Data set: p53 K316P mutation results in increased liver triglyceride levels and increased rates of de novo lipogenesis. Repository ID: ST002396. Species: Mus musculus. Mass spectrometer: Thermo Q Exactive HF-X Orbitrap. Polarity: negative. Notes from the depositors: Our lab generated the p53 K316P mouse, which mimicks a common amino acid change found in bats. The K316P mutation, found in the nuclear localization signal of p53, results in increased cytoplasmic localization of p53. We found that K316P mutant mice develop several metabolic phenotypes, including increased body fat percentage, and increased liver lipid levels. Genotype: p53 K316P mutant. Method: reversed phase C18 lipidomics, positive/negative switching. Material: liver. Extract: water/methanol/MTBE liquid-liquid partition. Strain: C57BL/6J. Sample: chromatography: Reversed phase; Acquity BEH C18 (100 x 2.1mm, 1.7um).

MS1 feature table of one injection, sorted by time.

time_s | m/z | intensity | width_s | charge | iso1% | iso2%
1073 | 308.998 | 9.8e4 | 8 | - | - | -
1073 | 376.986 | 7.2e4 | 12 | - | - | -
1074 | 302.220 | 1.9e5 | 13 | - | - | -
1074 | 331.022 | 1.1e5 | 111 | - | - | -
1075 | 1165.988 | 1.2e5 | 11 | - | - | -
1075 | 242.986 | 9.8e4 | 26 | - | - | -
1076 | 1198.819 | 1.4e5 | 29 | - | - | -
1076 | 1228.831 | 1.3e5 | 13 | - | - | -
1076 | 683.044 | 9.6e4 | 9 | - | - | -
1076 | 356.997 | 7.7e4 | 14 | - | - | -
1079 | 264.991 | 1.1e5 | 20 | - | - | -
1079 | 442.020 | 8.4e4 | 11 | - | - | -
1079 | 268.986 | 7.5e4 | 9 | - | - | -
1080 | 863.550 | 3.2e5 | 7 | 1 | 39 | -
1080 | 863.615 | 1.4e5 | 30 | - | - | -
1080 | 327.006 | 1.2e5 | 25 | - | - | -
1082 | 1566.965 | 1.1e5 | 19 | - | - | -
1083 | 863.600 | 1.8e5 | 15 | - | - | -
1083 | 350.989 | 1.1e5 | 23 | - | - | -
1083 | 405.016 | 6.8e4 | 9 | - | - | -
1084 | 893.042 | 1.9e5 | 19 | - | - | -
1085 | 286.993 | 9.4e4 | 6 | - | - | -
1088 | 440.999 | 8.9e4 | 10 | - | - | -
1089 | 863.525 | 3.7e5 | 11 | - | - | -
1092 | 206.973 | 1.1e5 | 14 | - | - | -
1092 | 318.983 | 9.5e4 | 13 | - | - | -
1093 | 218.729 | 1.8e5 | 14 | - | - | -
1093 | 1199.819 | 1.3e5 | 14 | - | - | -
1093 | 229.073 | 1.0e5 | 58 | - | - | -
1094 | 863.504 | 2.7e5 | 14 | 1 | 39 | -
1094 | 909.038 | 1.1e5 | 14 | - | - | -
1094 | 266.986 | 1.1e5 | 29 | - | - | -
1094 | 305.023 | 9.2e4 | 10 | - | - | -
1094 | 451.019 | 8.8e4 | 11 | - | - | -
1096 | 1666.959 | 1.0e5 | 23 | - | - | -
1098 | 302.207 | 1.8e5 | 11 | - | - | -
1099 | 442.020 | 9.3e4 | 8 | - | - | -
1100 | 1217.833 | 1.2e5 | 80 | - | - | -
1100 | 284.020 | 9.4e4 | 7 | - | - | -
1100 | 332.998 | 7.8e4 | 7 | - | - | -
1100 | 254.986 | 7.4e4 | 11 | - | - | -
1100 | 464.998 | 6.6e4 | 14 | - | - | -
1101 | 307.000 | 7.8e4 | 7 | - | - | -
1103 | 843.064 | 1.1e5 | 5 | - | - | -
1105 | 1566.963 | 1.6e5 | 16 | - | - | -
1105 | 1075.075 | 1.2e5 | 29 | - | - | -
1105 | 581.053 | 1.1e5 | 22 | - | - | -
1105 | 286.993 | 8.5e4 | 7 | - | - | -
1105 | 305.023 | 8.3e4 | 10 | - | - | -
1106 | 228.946 | 1.0e5 | 26 | - | - | -
1106 | 242.986 | 6.9e4 | 7 | - | - | -
1107 | 221.842 | 1.4e5 | 14 | - | - | -
1108 | 1199.824 | 1.3e5 | 37 | - | - | -
1109 | 648.048 | 8.5e4 | 20 | - | - | -
1109 | 300.992 | 7.7e4 | 17 | - | - | -
1109 | 257.005 | 7.7e4 | 32 | - | - | -
1110 | 579.052 | 1.3e5 | 8 | - | - | -
1111 | 235.926 | 2.2e5 | 9 | - | - | -
1111 | 770.077 | 9.6e4 | 23 | - | - | -
1111 | 709.105 | 8.0e4 | 16 | - | - | -
1113 | 862.589 | 3.7e5 | 12 | - | - | -
1113 | 397.227 | 1.0e5 | 9 | - | - | -
1113 | 314.988 | 9.6e4 | 9 | - | - | -
1115 | 218.721 | 1.8e5 | 17 | - | - | -
1115 | 864.547 | 1.2e5 | 24 | - | - | -
1115 | 228.946 | 7.0e4 | 25 | - | - | -
1115 | 350.989 | 6.4e4 | 5 | - | - | -
1116 | 683.045 | 9.4e4 | 14 | - | - | -
1117 | 440.999 | 1.0e5 | 10 | - | - | -
1118 | 258.020 | 1.2e5 | 14 | - | - | -
1119 | 284.020 | 1.0e5 | 34 | - | - | -
1119 | 370.994 | 7.0e4 | 11 | - | - | -
1120 | 1198.820 | 1.4e5 | 34 | - | - | -
1123 | 864.517 | 1.1e5 | 8 | - | - | -
1126 | 863.500 | 2.1e5 | 27 | - | - | -
1126 | 861.603 | 8.4e4 | 13 | - | - | -
1128 | 1666.959 | 9.7e4 | 5 | - | - | -
1130 | 347.012 | 1.0e5 | 5 | - | - | -
1130 | 307.000 | 6.1e4 | 17 | - | - | -
1132 | 843.065 | 1.2e5 | 33 | - | - | -
1137 | 314.988 | 7.6e4 | 11 | - | - | -
1138 | 206.972 | 1.1e5 | 6 | - | - | -
1138 | 683.046 | 9.9e4 | 7 | - | - | -
1139 | 302.207 | 1.5e5 | 9 | - | - | -
1139 | 254.986 | 7.8e4 | 7 | - | - | -
1140 | 559.038 | 6.9e4 | 13 | - | - | -
1141 | 204.989 | 7.3e4 | 12 | - | - | -
1141 | 430.996 | 7.0e4 | 12 | - | - | -
1142 | 432.992 | 7.8e4 | 12 | - | - | -
1142 | 257.820 | 6.1e4 | 10 | - | - | -
1143 | 648.047 | 8.4e4 | 8 | - | - | -
1145 | 440.999 | 8.2e4 | 8 | - | - | -
1145 | 630.043 | 7.5e4 | 10 | - | - | -
1146 | 862.591 | 3.5e5 | 23 | 1 | 44 | -
1146 | 391.001 | 8.0e4 | 10 | - | - | -
1147 | 1075.074 | 9.7e4 | 25 | - | - | -
1149 | 297.244 | 7.7e4 | 21 | - | - | -
1149 | 300.992 | 7.2e4 | 4 | - | - | -
1150 | 334.994 | 7.0e4 | 12 | - | - | -
1153 | 863.546 | 3.2e5 | 25 | - | - | -
1153 | 525.018 | 1.0e5 | 59 | - | - | -
1153 | 257.029 | 9.3e4 | 19 | - | - | -
1156 | 581.053 | 8.5e4 | 32 | - | - | -
1157 | 648.047 | 9.0e4 | 25 | - | - | -
1157 | 1165.989 | 8.5e4 | 16 | - | - | -
1158 | 864.523 | 1.4e5 | 26 | - | - | -
1158 | 304.914 | 1.3e5 | 25 | - | - | -
1158 | 1566.964 | 1.2e5 | 14 | - | - | -
1159 | 864.543 | 1.2e5 | 25 | - | - | -
1159 | 862.544 | 8.9e4 | 23 | - | - | -
1161 | 893.042 | 1.3e5 | 96 | - | - | -
1161 | 327.006 | 6.2e4 | 15 | - | - | -
1162 | 218.723 | 1.8e5 | 8 | - | - | -
1162 | 258.020 | 7.8e4 | 30 | - | - | -
1162 | 320.887 | 6.1e4 | 9 | - | - | -
1165 | 451.019 | 7.7e4 | 11 | - | - | -
1166 | 1229.835 | 1.1e5 | 9 | - | - | -
1166 | 347.012 | 8.7e4 | 20 | - | - | -
1166 | 862.526 | 7.9e4 | 22 | - | - | -
1167 | 286.993 | 1.0e5 | 57 | - | - | -
1167 | 254.986 | 7.7e4 | 10 | - | - | -
1168 | 341.004 | 7.8e4 | 11 | - | - | -
1168 | 242.986 | 6.1e4 | 9 | - | - | -
1170 | 630.043 | 6.8e4 | 9 | - | - | -
1171 | 341.109 | 6.4e4 | 7 | - | - | -
1171 | 320.886 | 6.0e4 | 8 | - | - | -
1171 | 382.995 | 5.6e4 | 9 | - | - | -
1172 | 1165.989 | 8.8e4 | 14 | - | - | -
1172 | 284.020 | 8.5e4 | 26 | - | - | -
1172 | 304.983 | 6.0e4 | 10 | - | - | -
1173 | 258.020 | 8.0e4 | 14 | - | - | -
1174 | 441.253 | 8.2e4 | 7 | - | - | -
1174 | 228.946 | 8.1e4 | 41 | - | - | -
1178 | 320.997 | 5.1e4 | 15 | - | - | -
1180 | 218.727 | 2.4e5 | 9 | - | - | -
1180 | 266.987 | 8.6e4 | 13 | - | - | -
1180 | 350.989 | 6.8e4 | 14 | - | - | -
1181 | 218.721 | 1.1e5 | 5 | - | - | -
1181 | 326.188 | 8.6e4 | 16 | - | - | -
1181 | 1799.111 | 8.0e4 | 8 | 1 | 89 | -
1182 | 863.526 | 3.7e5 | 8 | 1 | 32 | -
1182 | 1199.824 | 9.5e4 | 5 | - | - | -
1183 | 863.599 | 1.5e5 | 12 | - | - | -
1183 | 391.001 | 7.4e4 | 26 | - | - | -
1183 | 258.025 | 7.1e4 | 6 | - | - | -
1183 | 401.004 | 7.1e4 | 9 | - | - | -
1183 | 445.011 | 6.7e4 | 11 | - | - | -
1184 | 298.994 | 6.7e4 | 7 | - | - | -
1185 | 235.926 | 7.5e4 | 28 | - | - | -
1192 | 218.728 | 1.7e5 | 5 | - | - | -
1192 | 206.972 | 1.1e5 | 15 | - | - | -
1192 | 304.914 | 8.3e4 | 18 | - | - | -
1196 | 909.038 | 1.1e5 | 58 | - | - | -
